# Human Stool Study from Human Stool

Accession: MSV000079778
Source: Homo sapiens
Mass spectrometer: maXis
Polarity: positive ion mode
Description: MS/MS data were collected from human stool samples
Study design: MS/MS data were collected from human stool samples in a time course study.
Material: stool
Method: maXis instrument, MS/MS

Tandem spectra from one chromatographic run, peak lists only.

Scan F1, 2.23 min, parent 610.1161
415.0646=100 218.0393=39 389.0836=34 371.0802=28 347.0777=24 196.0593=19 416.0736=18 327.0869=17
345.0978=11 219.0441=9 134.0579=9 188.0650=9 415.1284=9 393.6696=8 414.0925=8 201.1317=8
269.9858=7 390.0792=7 159.0755=7 351.0858=7 387.0989=7 133.0655=7 258.0774=7 265.1537=7
363.1047=7 383.1125=7 329.0679=7 381.0882=7 411.2342=6 178.0441=6 317.0874=6 402.8727=6
301.1275=6 136.0422=6 414.2044=6 346.0399=6

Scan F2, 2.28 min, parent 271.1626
271.1625=100 226.0400=66 227.0453=38 136.0376=32 110.0698=26 178.0469=25 169.0761=22 142.0517=17
152.0710=17 136.0743=17 101.0597=16 94.0625=16 144.1011=16 228.0390=16 209.0321=15 215.0769=15
227.0841=14 195.0778=14 226.0948=13 200.0290=13 244.0415=12 178.0823=12 211.7654=12 117.0661=12
128.0747=12 196.0607=12 73.8903=12 129.1033=12 208.0355=11 108.0435=11 201.0293=11 195.1900=11
146.1200=11 256.0204=11 136.0998=10 133.1100=10

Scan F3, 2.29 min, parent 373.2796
129.1022=100 197.1647=42 178.0473=32 224.1756=27 177.0653=25 214.0410=25 214.1881=25 215.1387=25
197.1336=25 162.0538=25 260.1967=24 337.0829=23 373.2743=22 201.0742=22 294.0635=21 131.0629=20
166.0485=20 355.2670=19 186.0597=19 358.1095=19 160.0387=19 196.0609=18 242.1888=18 244.1069=18
225.1543=17 326.1396=17 222.0419=17 243.1947=17 276.0484=17 196.1090=16 255.1066=16 218.0428=16
294.1200=16 132.1039=15 286.9810=15 338.2978=15

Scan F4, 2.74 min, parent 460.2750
187.1068=100 159.1119=92 230.0748=83 122.0719=61 202.0806=58 185.1314=56 441.0889=56 187.1415=52
215.1362=52 129.1017=50 201.1223=49 136.0753=48 185.0567=44 313.0740=40 150.0547=38 160.1171=34
114.0659=31 240.0898=31 259.1073=30 186.1228=30 164.0357=29 231.0892=29 247.0699=29 272.1072=29
313.1664=29 139.0935=29 164.0720=28 243.1329=28 157.0607=28 233.1473=27 244.1308=27 257.0933=27
123.0755=27 157.1342=27 182.0900=27 239.1487=27

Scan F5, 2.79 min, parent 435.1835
435.1813=100 120.0809=52 195.0746=51 361.1437=44 156.0751=43 187.1400=43 136.0767=35 158.0948=34
110.0710=32 216.0672=29 418.1564=29 223.0694=27 143.1215=26 166.0826=25 172.0787=25 129.1023=24
170.0556=24 282.1055=24 222.0807=24 130.0863=23 171.0758=23 159.0762=23 264.0929=23 414.1806=23
148.0689=22 240.1340=22 215.1408=22 409.2318=22 161.0676=22 224.0952=22 208.1083=22 327.1624=21
152.0291=21 131.0484=21 209.0634=21 244.1240=21

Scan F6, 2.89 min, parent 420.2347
110.0717=100 364.1262=60 129.1012=58 253.0905=51 158.0921=43 231.1128=41 120.0799=35 382.1347=34
215.1367=33 194.0983=33 181.0604=29 240.0612=28 230.0878=27 405.1647=25 283.1109=24 208.0639=24
336.1281=24 241.1405=23 387.0619=23 188.0692=23 209.1381=23 405.1263=22 209.0867=22 163.0401=21
238.0796=21 400.2153=20 365.1288=20 136.0778=20 162.0526=19 266.0435=19 112.0846=19 237.1331=18
157.1062=18 400.1308=18 167.0885=17 217.0773=17

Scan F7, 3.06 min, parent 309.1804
309.1800=100 251.0889=79 209.1272=76 193.0956=32 211.1031=29 175.0378=29 210.1297=23 109.0738=22
147.0917=21 207.0650=21 147.0429=17 293.1493=16 120.0801=16 252.0939=15 149.0728=14 146.0633=13
129.1002=12 156.0781=12 101.0583=11 148.0431=11 110.0711=11 112.0387=11 119.0488=11 180.0723=11
136.0356=10 207.1164=10 214.0870=10 292.1053=10 211.0520=9 160.0950=9 307.1651=9 163.0836=9
148.0783=9 290.1517=9 239.0186=9 255.1326=9

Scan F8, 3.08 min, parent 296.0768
180.1009=100 197.1261=17 181.1039=12 279.1720=11 150.0885=9 101.0602=9 160.0387=8 179.1152=7
192.0625=6 110.0739=6 136.0404=6 120.0800=6 123.0405=5 162.0913=5 129.1008=5 98.0590=5
204.0294=4 108.0808=4 210.1396=4 239.0891=4 268.1350=4 180.0630=4 240.0534=4 134.0610=4
230.0482=4 252.1576=4 170.0593=4 202.0478=4 209.1214=4 109.0792=4 115.0506=4 178.0469=4
146.0585=4 253.1062=3 235.1581=3 94.0645=3

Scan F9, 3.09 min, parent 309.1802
209.1273=100 309.1775=91 251.0887=67 211.1089=26 147.0904=23 175.0399=23 112.0388=20 147.0422=20
144.0797=19 166.0461=19 129.1009=19 193.0958=18 120.0779=15 200.0660=15 153.0659=14 193.1236=14
109.0777=13 293.1524=13 121.0839=13 207.0643=13 132.0546=12 148.0360=12 191.1183=12 204.0737=12
207.1117=12 177.0862=12 192.0710=11 103.0524=11 133.0627=11 162.1295=11 173.0580=11 220.0039=11
293.1002=11 152.0769=11 219.1190=11 208.0821=11

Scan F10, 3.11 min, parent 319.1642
299.1002=100 281.0551=79 319.1654=69 299.0649=58 136.0386=57 219.1119=53 300.1044=42 282.0569=38
271.1070=33 212.0923=27 108.0436=26 146.0240=23 300.0688=22 301.1170=20 164.0353=17 120.0797=15
240.0900=15 211.0857=14 303.1056=14 317.1132=14 119.0569=14 317.0707=13 221.1272=12 129.1023=12
213.0948=11 137.0425=11 202.0864=10 227.0842=10 166.0863=10 175.0841=9 302.1247=9 107.0484=9
135.0927=8 146.0567=8 253.0977=8 196.0856=8

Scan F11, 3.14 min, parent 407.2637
391.1211=100 301.0919=47 129.1024=33 136.0746=30 120.0796=30 392.1237=13 250.1216=12 155.1153=11
233.1601=10 302.0950=10 388.1468=10 191.0844=10 279.1720=9 251.1038=9 373.1098=9 242.1862=9
405.1550=9 103.0525=9 166.0865=9 407.2638=8 137.0776=8 257.1005=8 192.0636=8 252.1363=8
187.1064=8 226.1140=8 210.0728=8 317.1490=7 390.1161=7 192.0996=7 263.1364=7 319.1041=7
132.0420=7 133.0613=7 115.0881=7 208.0688=7

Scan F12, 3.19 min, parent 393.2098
393.2063=100 185.1646=12 129.1020=12 136.0760=10 373.1351=9 120.0783=8 182.0786=8 276.1346=8
170.1180=7 391.1437=7 355.1288=6 391.1729=6 199.1003=6 194.0785=6 243.1357=6 356.1297=5
150.0545=5 178.0459=5 277.1256=5 291.1354=5 154.0531=5 303.1743=5 184.0999=5 257.0600=5
166.0857=5 348.1924=5 165.0566=4 173.1252=4 130.0880=4 249.1245=4 136.0383=4 228.0573=4
227.1201=4 110.0715=4 189.1021=4 147.0732=4

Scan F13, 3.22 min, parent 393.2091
393.2079=100 136.0756=19 120.0786=14 210.0732=10 264.1128=9 185.1651=9 375.1510=9 156.1028=9
276.1355=9 138.0908=8 337.1201=8 192.0652=8 129.1016=8 166.0858=8 201.1201=8 291.1276=8
199.0512=8 136.0408=8 176.0728=8 170.1154=8 116.0717=7 249.1631=7 280.1310=7 391.1604=7
349.1238=7 228.0771=6 300.0894=6 210.1183=6 158.0973=6 256.0547=6 355.1248=6 164.1089=6
168.0925=6 183.1524=6 240.1261=6 175.1147=6

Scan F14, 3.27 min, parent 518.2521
187.1073=100 129.1020=52 136.0760=39 312.1064=35 229.1505=32 173.1280=26 181.0958=24 240.1326=23
351.1704=22 201.1225=22 215.1394=22 183.1105=21 110.0692=19 227.0849=19 229.1208=19 265.1168=19
130.0660=18 188.1080=16 228.0818=15 255.1371=15 143.1170=15 191.0904=15 196.1100=15 326.1713=14
231.0955=14 233.1251=14 267.1492=14 277.1110=14 201.0659=14 243.1292=14 157.0946=14 300.1515=14
160.0960=14 294.0992=13 171.1081=13 241.0827=13

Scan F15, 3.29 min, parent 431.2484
393.1053=100 183.1126=90 229.1147=88 173.1283=73 157.1321=65 411.1180=64 136.0368=54 143.1158=48
129.1022=47 341.0626=40 120.0797=40 201.1236=39 171.1141=38 323.0485=38 192.0633=37 215.1379=37
110.0710=34 229.1534=33 185.1297=33 133.0263=32 147.0404=31 243.1323=30 413.0953=29 114.0532=29
221.1342=28 177.0193=28 412.1220=25 180.0972=25 197.1237=25 429.1357=25 414.0781=25 164.0697=24
144.0794=24 216.1416=24 278.0668=24 417.1861=23

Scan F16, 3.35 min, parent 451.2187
120.0800=100 265.1545=27 449.2001=26 136.0755=21 235.1086=17 180.0621=16 183.1140=14 153.0399=14
141.0659=13 187.0716=13 103.0583=12 110.0678=12 162.0534=12 130.0658=12 129.1004=10 252.0907=9
270.1016=9 160.0755=9 215.1380=9 266.1601=9 240.0867=9 283.1221=9 217.1352=8 321.1653=8
146.1196=8 241.0910=8 433.1041=8 126.0543=8 236.1083=8 121.0845=8 136.0413=8 273.1332=8
237.1210=8 223.1107=8 172.0722=8 139.0476=8

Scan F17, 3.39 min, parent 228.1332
181.0753=100 199.0863=52 154.0647=39 182.0787=25 200.0903=10 155.0643=7 117.0583=4 180.0670=4
179.0600=4 127.0543=4 153.0583=3 209.0709=3 130.0623=3 145.0632=2 170.0630=2 183.0834=2
136.0750=2 100.9931=2 129.0653=2 128.0509=1 146.0582=1 110.0734=1 169.0871=1 120.0808=1
122.0932=1 88.8695=1 198.0219=1

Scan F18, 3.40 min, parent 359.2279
321.0868=100 200.1396=87 141.1023=65 183.1119=59 155.1174=57 339.0969=46 322.0864=27 340.0994=26
138.0921=24 255.1701=23 166.0863=21 201.1254=21 293.0889=20 129.1025=19 120.0799=18 279.1667=17
166.0517=16 204.0166=15 323.0951=14 115.0472=13 343.1325=13 130.0856=13 341.1045=11 156.0799=11
265.0611=11 215.0703=11 136.0755=10 164.0321=10 227.1732=10 325.1733=10 277.0918=10 148.0406=10
208.0953=10 164.0670=9 212.0915=9 228.1314=9

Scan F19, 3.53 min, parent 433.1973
235.1197=100 110.0720=65 234.1097=61 120.0793=58 206.1191=57 252.1447=52 201.1215=51 163.0369=50
136.0500=49 148.0412=48 129.0994=40 173.1304=40 154.0514=38 158.0932=38 139.0380=37 223.1164=36
257.0793=36 397.1400=35 132.0797=35 160.0387=34 147.0431=33 165.0525=33 209.1012=33 171.0730=32
178.0482=31 113.0840=31 237.1173=30 178.1036=30 187.0825=30 396.0528=30 221.0757=30 218.1118=30
188.0676=29 189.1236=29 215.1360=29 157.0623=29

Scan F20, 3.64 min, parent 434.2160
375.1436=100 357.1299=24 376.1484=23 207.0657=13 220.0715=11 221.0797=11 434.2153=9 313.1064=9
358.1328=7 159.0941=6 331.1148=6 129.1017=5 120.0811=5 206.1156=5 227.0984=5 314.1096=5
137.0592=5 163.0336=5 178.0529=5 219.0640=4 175.0885=4 110.0701=4 130.0661=4 270.0861=4
188.0707=4 136.0386=4 173.1284=3 235.1203=3 177.0539=3 215.1091=3 348.1091=3 156.0975=3
175.1152=3 186.1243=3 316.1368=3 133.0587=3

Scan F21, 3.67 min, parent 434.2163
375.1433=100 376.1461=18 357.1325=18 221.0794=13 120.0801=11 313.1049=11 129.1033=10 220.0712=8
207.0642=7 434.2222=6 247.1069=6 236.0915=6 416.1727=6 331.1143=6 178.0524=6 417.1133=6
159.0749=6 207.1089=6 136.0770=5 377.1518=5 154.0490=5 132.0796=4 163.0383=4 187.1040=4
193.0646=4 219.0778=4 314.1040=4 110.0698=4 121.0872=4 119.0931=4 416.2079=4 418.1051=4
229.1585=4 277.1663=4 255.1071=4 277.0824=4

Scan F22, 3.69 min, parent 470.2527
254.1177=100 228.1384=74 272.1286=43 227.1293=22 255.1208=19 470.2532=16 408.2543=14 426.2677=12
229.1401=10 273.1290=9 452.1515=9 310.2148=8 294.1865=8 432.1204=7 285.0537=7 136.0745=7
159.0895=6 300.1082=6 434.1279=6 450.1367=6 212.1061=6 120.0805=5 452.2419=5 427.2666=5
317.1161=5 245.1195=5 274.1310=5 170.0633=5 166.0870=5 299.1058=5 256.1178=4 434.2305=4
432.0829=4 129.1020=4 136.0398=4 255.1532=4

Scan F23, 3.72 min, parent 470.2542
254.1182=100 228.1386=72 272.1283=36 255.1206=20 470.2531=17 227.1305=13 229.1429=11 408.2532=10
310.2184=10 169.0615=7 273.1326=7 452.2430=6 294.1875=6 212.1062=6 426.2636=6 434.2310=6
129.1014=5 240.1369=4 266.1555=4 427.2703=4 409.2586=4 123.0562=4 267.0413=4 432.0770=4
136.0748=4 275.1335=4 299.0986=3 453.2484=3 317.1460=3 274.1329=3 120.0808=3 256.1227=3
117.0527=3 171.1135=3 241.1442=3 300.1046=3

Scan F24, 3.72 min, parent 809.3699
244.0943=100 343.1607=73 573.2515=36 231.0984=35 555.2399=30 426.1985=29 216.0974=26 201.1230=25
444.2104=19 720.3284=19 467.2174=17 155.0706=17 427.1875=16 328.1487=16 245.0937=14 237.1228=14
809.3708=13 120.0823=12 556.2398=12 298.1393=12 182.0802=12 102.0543=11 203.1009=11 330.1562=11
378.1640=11 284.1268=11 416.1527=10 317.1087=10 249.1220=10 423.2024=10 136.0746=10 259.1057=10
312.1543=9 183.1138=9 449.2067=9 327.1343=9

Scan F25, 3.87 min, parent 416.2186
273.1240=100 255.1132=27 274.1252=17 256.1126=6 138.0922=5 416.2191=4 126.0921=3 227.1177=3
260.0919=3 275.1228=3 182.0817=2 213.1003=2 277.1178=1 397.1088=1 261.0966=1 214.1068=1
164.0696=1 136.0752=1 257.1066=1 200.0682=1

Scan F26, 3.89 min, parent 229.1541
159.0914=100 187.0852=39 105.0726=27 181.0779=24 132.0809=20 199.0808=15 180.0743=14 152.0448=13
136.0786=11 188.0846=11 183.1047=11 213.1236=10 144.0870=10 124.0774=10 140.0443=10 136.9247=10
198.0993=10 116.0446=9 130.0810=9 161.0512=9 109.0524=9 214.0503=9 95.0817=9 165.0437=9
107.0432=9 147.0223=9 155.0737=9 197.0711=9 102.0409=9 121.0437=9 160.1024=9 191.1200=9
212.0339=9 115.0553=9 133.0507=9 142.1631=9

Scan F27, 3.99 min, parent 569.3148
569.3166=100 120.0830=9 185.1636=8 136.0765=8 552.1607=7 215.1367=6 245.1128=6 277.1223=5
231.0991=5 229.1570=5 129.1025=5 187.1040=5 550.1826=5 534.1437=5 110.0730=4 130.0840=4
285.0950=4 213.1612=4 327.1753=4 166.0508=4 508.1236=4 226.1550=4 199.1808=4 243.1353=4
459.6841=4 233.1509=3 227.1741=3 119.0496=3 549.1261=3 459.1794=3 535.1450=3 248.1148=3
281.0772=3 554.1437=3 195.0712=3 524.1669=3

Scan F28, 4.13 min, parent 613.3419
613.3417=100 468.1411=44 450.1298=31 432.1220=24 469.1399=21 313.1177=17 201.1232=14 136.0761=13
180.0656=11 331.1283=11 451.1302=10 433.1164=10 611.2368=10 126.0934=7 387.2228=7 188.0713=7
180.1001=7 295.1447=7 357.1187=7 414.1161=6 594.2068=6 292.0993=6 576.2014=6 156.0775=6
610.1575=6 268.1681=6 120.0816=6 610.3220=6 215.1409=6 166.0498=5 252.1662=5 173.1292=5
576.1642=5 129.1038=5 499.2391=5 269.0594=5

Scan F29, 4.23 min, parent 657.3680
657.3701=100 331.1310=6 136.0745=4 129.1024=3 155.0756=3 180.0697=3 218.0840=3 120.0812=3
244.0938=2 215.1394=2 235.1039=2 186.1210=2 227.1516=2 299.1083=2 316.1168=2 172.1125=2
273.1372=2 308.1684=2 319.1547=2 319.0964=2 180.1004=2 245.1848=2 519.1388=2 306.1306=2
476.1666=2 220.0613=2 383.1935=2 165.0898=2 207.0762=2 342.2118=2 182.0824=2 228.1724=2
655.2701=2 184.1123=2 261.1601=2 231.0998=2

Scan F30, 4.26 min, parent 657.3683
657.3699=100 201.1247=14 229.1559=11 120.0827=10 180.0998=10 230.1561=8 329.1360=7 155.0781=7
229.1197=6 279.1036=6 215.1018=6 115.0896=6 196.0941=6 218.1327=6 293.1122=5 215.1375=5
300.1508=5 309.1784=5 415.1252=5 460.1997=5 166.0471=5 507.1255=5 240.1674=5 415.2063=5
595.1679=5 249.1240=5 363.1178=5 187.0640=5 199.1053=5 213.0677=5 331.1228=5 341.1460=5
136.0747=5 262.1216=5 302.1563=5 561.2099=5

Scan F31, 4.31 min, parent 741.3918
741.3907=100 410.0953=8 440.1526=7 317.1112=6 155.0736=5 110.0713=4 286.1820=3 129.1015=3
229.1593=3 445.2197=3 318.1142=3 448.1239=3 120.0801=3 423.1301=3 303.1667=3 504.1077=3
102.0548=3 159.0906=3 331.1672=2 392.0847=2 124.0831=2 246.0782=2 738.4589=2 205.1071=2
312.1003=2 293.1066=2 398.2010=2 531.2825=2 528.3065=2 229.0975=2 230.1124=2 245.1405=2
147.0770=2 197.1303=2 228.1336=2 278.1318=2

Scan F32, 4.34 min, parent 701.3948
701.3959=100 397.1765=10 317.1151=8 351.1662=7 250.1547=6 235.1071=5 215.1400=5 698.3503=5
120.0817=5 328.1738=5 258.1244=5 228.1325=4 398.1878=4 230.1597=4 180.0647=4 259.1046=4
116.0720=4 284.1970=4 251.1514=4 190.0813=4 411.1033=4 476.2453=4 551.2168=4 220.1137=4
556.3495=3 197.1286=3 227.1774=3 173.0922=3 180.1010=3 377.1862=3 303.1740=3 699.2786=3
201.1243=3 386.0784=3 136.0746=3 243.0881=3

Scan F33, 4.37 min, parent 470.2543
317.1142=100 299.1037=81 254.1172=12 434.2357=11 470.2530=10 281.0919=9 452.2453=7 435.2345=5
336.1978=4 318.1169=4 180.1022=4 226.1224=3 255.1190=3 315.0978=3 450.1286=3 253.1049=3
129.1032=3 432.1214=3 300.1063=3 436.2391=2 453.2523=2 183.1119=2 252.1037=2 468.2480=2
354.1997=2 433.1224=2 399.2475=2 156.0767=2 240.1055=2 227.0556=2 317.2122=2 126.0938=2
320.1675=2 398.2127=2 266.1159=2 201.1228=2

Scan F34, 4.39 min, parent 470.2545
317.1146=100 299.1039=88 281.0930=11 434.2346=4 470.2526=4 432.1234=3 237.1064=3 452.2438=3
254.1186=2 450.1326=2 271.1057=2 126.0908=2 120.0803=2 313.1169=2 225.0989=2 253.1012=2
336.1963=2 300.1042=1 435.2386=1 239.0833=1 180.1036=1 452.1820=1 201.1261=1 207.0909=1
200.0620=1 299.1758=1 468.1388=1 148.0412=1 251.0841=1 166.0851=1 219.1572=1 335.1352=1
315.0985=1 229.1527=1 272.1269=1 180.0652=1

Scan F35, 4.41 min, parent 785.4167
785.4150=100 317.1136=9 440.1466=6 397.1770=6 410.0954=4 329.1133=4 783.3084=4 293.1136=3
431.1846=3 443.2068=3 154.0472=3 143.0715=3 618.3057=3 280.1611=3 219.1088=3 299.1052=3
474.2275=3 617.2900=3 129.1010=3 372.1408=3 468.1553=3 301.1177=3 196.0991=3 206.0864=3
344.1355=3 298.0944=3 315.1573=3 147.0469=3 543.1940=3 442.2169=3 342.1276=3 436.0792=3
254.1161=2 339.1670=2 482.4546=2 280.1345=2

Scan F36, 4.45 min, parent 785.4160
785.4189=100 317.1156=25 468.1441=15 129.1026=15 155.0756=14 304.1617=13 440.1492=12 459.2142=11
405.1182=11 249.1211=11 300.1054=10 318.1237=10 178.0552=10 410.1042=10 345.1395=9 397.1793=9
384.1604=9 422.1638=9 439.1733=9 450.1346=9 214.0614=9 213.1202=9 136.0783=8 237.1198=8
398.1853=8 183.0813=8 389.1399=8 445.1453=8 344.1584=8 440.2195=8 311.1637=8 340.1723=8
395.2613=8 749.3286=8 185.1419=8 309.1894=8

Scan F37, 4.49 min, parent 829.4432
829.4435=100 136.0745=4 468.1419=4 129.1008=4 276.1341=3 511.1346=3 440.1504=3 297.0960=3
296.0578=3 492.1826=3 429.2839=3 826.2416=3 311.0561=3 468.0722=3 200.1387=3 215.1424=3
496.2171=3 159.0964=3 609.1973=3 149.0179=3 543.1454=3 485.2572=3 166.0887=3 201.1232=2
305.1850=2 422.0760=2 609.7273=2 223.0628=2 301.1169=2 301.1897=2 664.2991=2 826.2816=2
201.0927=2 288.1153=2 457.2296=2 180.1023=2

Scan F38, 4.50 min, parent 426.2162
388.0950=100 406.1020=71 426.2202=47 210.1105=39 120.0837=37 148.0428=36 389.0979=36 166.0875=30
181.1045=29 424.2078=28 175.1249=27 407.1065=27 409.1267=26 334.0774=26 110.0689=26 229.1544=25
181.0855=25 218.0691=25 409.0789=25 180.1009=23 408.1292=23 167.0820=22 152.0725=22 215.1401=21
392.0607=21 126.0925=21 201.0664=21 391.0545=21 264.1162=19 255.1125=19 246.1033=19 409.1171=19
198.0776=18 311.1066=18 344.0966=18 251.0780=18

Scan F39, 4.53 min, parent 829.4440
829.4424=100 440.1495=19 468.1521=13 812.2406=12 444.2047=11 182.0829=10 155.0693=9 130.0906=9
501.2676=8 299.1083=8 120.0803=8 235.1089=8 321.1137=7 227.1792=7 493.1230=7 827.3947=7
292.1358=7 827.3396=7 219.1560=7 492.1697=7 593.3182=7 463.2197=7 229.1054=7 431.1991=7
674.2707=7 242.8554=7 317.1119=6 321.1529=6 314.1631=6 826.3264=6 459.1573=6 662.3008=6
658.2474=6 758.4264=6 595.2322=6 827.4615=6

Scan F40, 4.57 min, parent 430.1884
266.1032=100 248.0929=57 230.0818=37 255.1122=20 273.1245=18 267.1069=18 180.0296=16 202.0870=13
249.0946=9 274.1271=9 146.0246=9 136.0398=8 180.1021=8 152.0321=8 164.0347=8 157.1299=7
135.0311=6 239.1186=6 414.3306=6 231.0812=6 251.1051=6 185.0967=5 191.1200=5 205.0957=5
134.0230=5 287.0605=5 166.0718=5 227.1110=5 256.0933=5 125.0695=4 269.0524=4 241.0658=4
269.1005=4 132.0803=4 162.0146=4 120.0813=4
